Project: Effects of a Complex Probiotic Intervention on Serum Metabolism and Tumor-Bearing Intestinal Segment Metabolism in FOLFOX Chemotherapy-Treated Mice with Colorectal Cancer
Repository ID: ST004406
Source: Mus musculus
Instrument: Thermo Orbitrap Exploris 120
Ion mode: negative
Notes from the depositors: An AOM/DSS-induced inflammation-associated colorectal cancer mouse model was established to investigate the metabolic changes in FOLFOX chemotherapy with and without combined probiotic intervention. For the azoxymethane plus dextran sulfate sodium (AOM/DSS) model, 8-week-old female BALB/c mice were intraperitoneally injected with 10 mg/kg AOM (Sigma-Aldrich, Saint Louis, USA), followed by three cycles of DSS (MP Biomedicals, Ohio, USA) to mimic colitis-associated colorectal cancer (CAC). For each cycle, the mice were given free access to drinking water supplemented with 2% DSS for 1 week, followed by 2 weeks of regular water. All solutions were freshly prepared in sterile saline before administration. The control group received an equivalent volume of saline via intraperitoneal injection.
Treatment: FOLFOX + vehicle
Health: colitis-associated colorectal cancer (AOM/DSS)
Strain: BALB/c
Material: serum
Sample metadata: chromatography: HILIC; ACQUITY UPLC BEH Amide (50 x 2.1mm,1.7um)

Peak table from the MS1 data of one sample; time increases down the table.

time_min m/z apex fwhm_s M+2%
4.17 321.062 5.2e4 3 -
4.17 122.024 5.0e4 14 -
4.17 268.973 5.0e4 2 -
4.17 342.875 4.9e4 4 -
4.17 274.879 4.8e4 3 -
4.17 153.990 4.7e4 3 -
4.17 239.870 4.6e4 3 -
4.17 407.976 4.3e4 3 -
4.17 313.002 4.3e4 3 -
4.17 371.972 3.7e4 4 -
4.17 226.995 3.7e4 2 -
4.17 380.821 3.4e4 4 -
4.17 258.920 3.3e4 5 -
4.17 235.990 3.0e4 6 -
4.17 392.941 3.0e4 4 -
4.17 100.933 2.9e4 6 -
4.18 133.014 2.1e6 39 1
4.18 287.952 1.7e6 5 -
4.18 210.971 9.1e5 36 -
4.18 289.948 7.7e5 5 -
4.18 330.995 7.4e5 5 6
4.18 290.945 4.4e5 5 -
4.18 282.974 4.3e5 10 -
4.18 198.953 4.1e5 5 -
4.18 272.882 3.9e5 4 -
4.18 314.964 3.5e5 3 -
4.18 209.975 2.4e5 36 -
4.18 329.999 2.0e5 5 -
4.18 444.903 1.8e5 3 -
4.18 408.972 1.5e5 3 -
4.18 115.003 1.5e5 19 -
4.18 192.961 1.2e5 5 -
4.18 281.978 1.0e5 12 -
4.18 197.957 1.0e5 5 -
4.18 273.882 9.6e4 3 -
4.18 313.968 8.3e4 3 -
4.18 333.058 7.2e4 3 -
4.18 282.947 6.9e4 9 -
4.18 211.970 6.1e4 9 -
4.18 138.987 5.2e4 14 -
4.18 234.011 4.3e4 5 -
4.18 181.937 4.2e4 4 -
4.18 351.072 3.9e4 4 -
4.18 191.964 3.5e4 2 -
4.18 212.968 3.4e4 15 -
4.20 132.030 1.4e5 9 -
4.20 261.000 1.1e5 5 -
4.20 166.014 9.6e4 15 -
4.20 364.950 3.0e4 7 -
4.21 225.006 6.3e5 3 -
4.21 111.008 6.0e5 5 -
4.21 85.029 5.8e5 5 -
4.21 171.006 3.2e5 7 -
4.21 187.024 8.8e4 7 -
4.21 143.034 8.1e4 14 -
4.21 110.969 7.8e4 10 -
4.21 283.973 4.3e4 14 -
4.21 243.894 3.7e4 9 -
4.22 262.952 2.8e5 12 -
4.22 200.964 1.5e5 10 -
4.22 317.098 1.5e5 3 -
4.24 303.082 7.6e5 3 -
4.24 212.980 7.1e5 3 -
4.24 285.072 4.6e5 3 -
4.24 146.965 4.2e5 5 -
4.24 395.062 1.3e5 9 -
4.24 209.012 6.1e4 2 -
4.24 687.286 5.3e4 4 -
4.24 394.066 3.5e4 7 -
4.25 173.965 1.4e5 35 -
4.26 329.029 1.7e5 3 -
4.26 210.991 1.5e5 3 -
4.26 335.041 8.5e4 5 -
4.28 289.067 7.1e4 2 -
4.28 271.056 7.0e4 2 -
4.28 189.040 5.7e4 4 -
4.28 138.980 5.4e4 10 -
4.29 595.769 2.1e5 5 -
4.29 300.048 3.9e4 10 -
4.30 229.010 6.7e4 3 -
4.30 246.980 3.0e4 29 -
4.32 175.024 9.4e5 4 -
4.32 157.014 1.1e5 3 -
4.32 538.214 4.0e4 2 -
4.32 274.975 3.4e4 31 -
4.33 146.965 6.5e5 6 -
4.36 732.335 6.5e4 2 -
4.36 775.851 5.4e4 3 -
4.38 616.191 9.6e4 3 -
4.40 794.822 2.6e5 3 -
4.40 575.748 6.9e4 4 -
4.41 318.093 3.0e4 3 -
4.44 673.280 9.0e4 3 -
4.44 695.790 4.2e4 2 -
4.45 710.814 3.9e5 5 -
4.45 660.290 2.5e5 4 -
4.45 158.993 1.6e5 6 -
4.49 174.988 2.8e5 18 -
4.49 688.285 3.2e4 5 -
4.49 494.681 2.9e4 8 -
4.50 146.965 8.7e5 25 -
4.50 89.024 6.4e5 7 -
4.50 239.039 1.2e5 39 -
4.52 781.316 8.8e5 3 -
4.52 792.308 5.7e4 4 -
4.52 520.542 5.3e4 3 -
4.54 803.827 2.5e5 2 -
4.54 696.281 8.3e4 3 -
4.54 143.991 7.4e4 40 -
4.54 299.005 3.5e4 26 -
4.56 89.024 1.2e6 43 -
4.56 768.326 1.1e6 4 -
4.56 829.841 3.9e5 4 -
4.56 545.564 2.8e5 4 -
4.56 91.039 1.6e5 4 -
4.56 196.993 1.4e5 56 -
4.56 837.827 1.4e5 4 -
4.56 840.831 1.3e5 4 -
4.56 848.817 9.0e4 3 -
4.56 101.980 7.2e4 17 -
4.56 779.317 6.7e4 4 -
4.56 113.024 6.2e4 44 -
4.56 868.408 5.8e4 3 -
4.56 859.810 5.1e4 4 -
4.56 852.324 5.1e4 4 -
4.56 789.828 5.1e4 3 -
4.56 867.837 4.5e4 4 -
4.56 178.983 4.1e4 14 -
4.56 85.370 4.1e4 4 -
4.56 99.008 3.1e4 43 -
4.56 112.040 3.1e4 32 -
4.56 889.818 3.1e4 4 -
4.57 117.019 1.7e5 21 -
4.57 195.050 1.5e5 60 -
4.57 787.315 1.2e5 5 -
4.57 511.882 7.7e4 4 -
4.57 673.703 6.4e4 6 -
4.57 259.021 6.1e4 11 -
4.57 878.829 4.5e4 3 -
4.57 154.974 4.5e4 14 -
4.57 373.042 4.4e4 11 -
4.57 90.009 3.6e4 9 -
4.57 75.008 3.5e4 7 -
4.57 71.013 3.3e4 10 -
4.57 859.869 3.2e4 3 -
4.58 101.024 7.7e5 17 -
4.58 796.321 1.9e5 4 -
4.58 145.014 1.0e5 48 -
4.58 161.008 5.1e4 23 -
4.58 163.024 4.5e4 24 -
4.58 203.103 3.2e4 7 -
4.58 149.046 2.9e4 52 -
4.59 896.900 1.9e5 4 -
4.59 899.876 1.1e5 3 -
4.60 1088.524 3.4e4 14 -
4.60 1089.150 3.1e4 5 -
4.62 804.319 6.6e5 3 -
4.62 147.029 1.2e5 49 -
4.62 536.211 5.3e4 3 -
4.62 360.951 3.7e4 17 -
4.62 967.465 3.5e4 7 -
4.62 274.988 3.3e4 21 -
4.62 162.030 3.3e4 41 -
4.62 302.145 3.2e4 9 -
4.63 242.079 4.8e4 7 -
4.63 89.991 3.9e4 17 -
4.63 181.013 2.9e4 51 -
4.64 1088.648 6.0e4 7 -
4.64 290.953 4.2e4 17 -
4.64 870.718 3.1e4 6 -
4.67 274.140 8.9e4 9 -
4.67 967.576 5.3e4 13 -
4.67 304.999 4.7e4 16 -
4.67 236.064 3.8e4 29 -
4.68 967.687 5.6e4 4 -
4.68 1088.774 4.4e4 9 -
4.68 967.911 4.2e4 11 -
4.69 824.249 1.2e5 4 -
4.69 425.079 1.1e5 15 -
4.69 1088.898 3.9e4 16 -
4.69 310.853 3.8e4 23 -
4.71 312.855 5.3e4 21 -
4.71 368.058 3.2e4 18 -
4.72 96.969 1.3e5 6 -
4.72 418.906 5.7e4 13 -
4.72 239.015 3.6e4 21 -
4.73 205.034 6.9e4 22 -
4.73 118.998 3.6e4 23 -
4.73 960.966 3.4e4 4 -
4.74 103.040 1.9e5 8 -
4.74 340.929 1.6e5 17 12
4.74 611.142 6.3e4 14 -
4.74 87.008 6.1e4 17 -
4.76 371.973 3.7e4 11 -
4.77 293.996 7.9e4 13 -
4.77 270.002 5.8e4 41 -
4.77 256.918 3.3e4 20 -
4.78 154.061 4.3e5 46 -
4.78 294.992 3.3e5 13 -
4.78 111.008 2.9e5 14 -
4.78 415.016 3.3e4 12 -
4.78 298.930 2.9e4 14 -
4.78 385.005 2.9e4 14 -
4.79 372.969 1.6e5 12 -
4.79 191.010 6.3e4 18 -
4.81 178.972 3.7e4 31 -
4.82 216.059 4.8e4 9 -
4.82 78.959 3.7e4 23 -
4.83 213.085 5.7e4 7 -
4.83 87.008 5.6e4 21 -
4.84 129.019 1.2e5 25 -
4.86 305.046 4.0e4 10 -
4.86 155.065 3.1e4 38 -
4.87 255.106 8.8e4 21 -
4.87 258.081 4.2e4 17 -
4.87 234.913 3.6e4 31 -
4.88 173.104 4.6e5 18 -
4.88 131.082 2.4e5 16 -
4.88 103.040 2.3e5 10 -
4.88 96.969 2.2e5 14 -
4.88 328.026 3.8e4 28 -
4.88 293.062 3.7e4 15 -
4.89 356.170 6.0e4 47 -
4.91 330.031 8.1e4 19 -
4.91 307.150 6.7e4 23 -
4.92 146.965 1.0e6 13 -
4.92 145.098 7.2e5 16 -
4.92 348.041 6.4e4 26 -
4.92 242.051 3.0e4 23 -
4.93 319.062 1.2e5 22 -
4.93 433.954 4.1e4 23 -
4.93 265.056 3.5e4 16 -
4.96 425.122 8.8e4 22 -
4.96 146.101 5.1e4 13 -
4.96 356.976 4.1e4 28 -
4.97 325.966 1.4e5 23 -
4.97 230.075 9.4e4 27 -
4.97 174.946 5.6e4 31 -
4.97 313.184 4.7e4 15 -
4.97 341.190 3.4e4 13 -
4.98 277.999 5.5e5 25 -
4.98 320.046 5.6e4 20 -
4.98 279.996 4.4e4 21 -
4.99 227.100 1.1e5 28 -
4.99 398.122 1.0e5 23 -
4.99 248.988 4.1e4 24 -
5.00 295.919 1.4e5 29 -
5.00 281.239 4.0e4 25 -
5.02 247.989 4.1e5 25 -
5.03 373.896 9.8e4 25 -
5.03 307.955 5.7e4 24 -
5.04 355.976 2.1e5 25 -
5.04 249.986 2.9e4 25 -
5.05 88.988 2.9e5 5 -
5.08 313.930 1.7e6 32 -
5.08 236.952 2.5e5 51 -
5.08 278.999 6.0e4 25 -
5.09 103.040 2.1e5 7 -
5.09 227.004 9.7e4 36 -
5.10 96.969 1.4e5 9 -
5.12 235.953 2.1e6 42 -
5.12 237.949 1.6e5 43 -
5.12 392.906 1.1e5 28 -
5.12 403.943 5.1e4 23 -
5.12 244.960 4.1e4 39 -
5.13 111.008 1.5e5 10 -
5.13 166.983 1.3e5 48 -
5.13 238.869 6.3e4 22 -
5.14 234.871 4.9e4 32 -
5.15 314.929 2.8e5 33 -
5.15 315.926 1.8e5 33 -
5.15 116.928 1.3e5 24 -
5.15 469.884 7.0e4 23 -
5.17 391.907 4.9e5 29 -
5.17 292.890 1.5e5 22 -
5.17 340.930 1.1e5 17 -
5.17 372.969 1.0e5 15 -
5.17 393.903 6.9e4 31 -
5.17 239.870 3.9e4 21 -
5.17 242.872 3.9e4 27 -
5.18 172.957 8.9e5 56 -
5.18 146.965 6.2e5 5 -
5.18 232.978 1.2e5 40 -
5.18 126.905 4.8e4 47 -
5.18 351.859 3.8e4 15 -
5.18 256.960 3.8e4 46 -
5.18 310.853 3.6e4 16 -
5.18 284.918 3.4e4 24 -
5.18 396.864 3.1e4 13 -
5.19 173.957 9.7e4 53 -
5.19 240.870 8.8e4 25 -
5.19 236.869 4.3e4 20 -
5.19 256.918 3.5e4 46 -
5.19 309.855 3.4e4 14 -
5.19 304.927 3.3e4 27 -
5.19 368.921 3.0e4 15 -
5.20 232.924 4.1e5 40 -
5.20 310.901 9.5e4 23 -
5.20 233.923 6.3e4 35 -
5.20 174.954 5.7e4 57 -
5.20 370.867 5.0e4 17 -
5.22 194.905 1.6e6 51 -
5.22 195.905 2.6e5 52 -
5.22 103.040 1.7e5 10 -
5.22 350.859 1.3e5 38 -
5.22 208.934 1.2e5 38 -
5.22 192.911 9.4e4 49 -
5.22 196.903 8.5e4 52 -
5.22 154.947 8.4e4 55 -
5.22 82.954 7.9e4 22 -
5.22 237.870 6.3e4 27 -
5.22 210.931 5.1e4 41 -
5.22 286.910 4.7e4 26 -
5.22 234.921 4.6e4 39 -
5.22 334.895 4.0e4 24 -
5.22 293.890 3.6e4 17 -
5.22 390.831 3.6e4 22 -
5.22 84.951 3.0e4 19 -
5.23 336.897 1.4e5 40 -
5.23 444.903 5.3e4 18 -
5.30 254.960 3.6e4 35 -
5.31 89.024 3.8e5 4 -
5.32 337.896 3.4e4 41 -
5.38 89.024 2.8e5 16 -
5.49 418.902 7.1e4 39 -
5.52 538.860 3.5e4 28 -
5.58 335.901 3.5e4 46 -
5.59 434.874 3.8e4 32 -
5.60 272.882 7.7e5 44 -
5.60 273.882 1.6e5 44 -
5.60 274.879 7.0e4 44 -
5.62 270.888 4.1e4 28 -
5.71 94.980 2.9e5 11 -
5.80 146.965 1.3e6 16 -
5.85 146.965 1.5e6 3 -
5.85 94.980 4.9e5 8 -
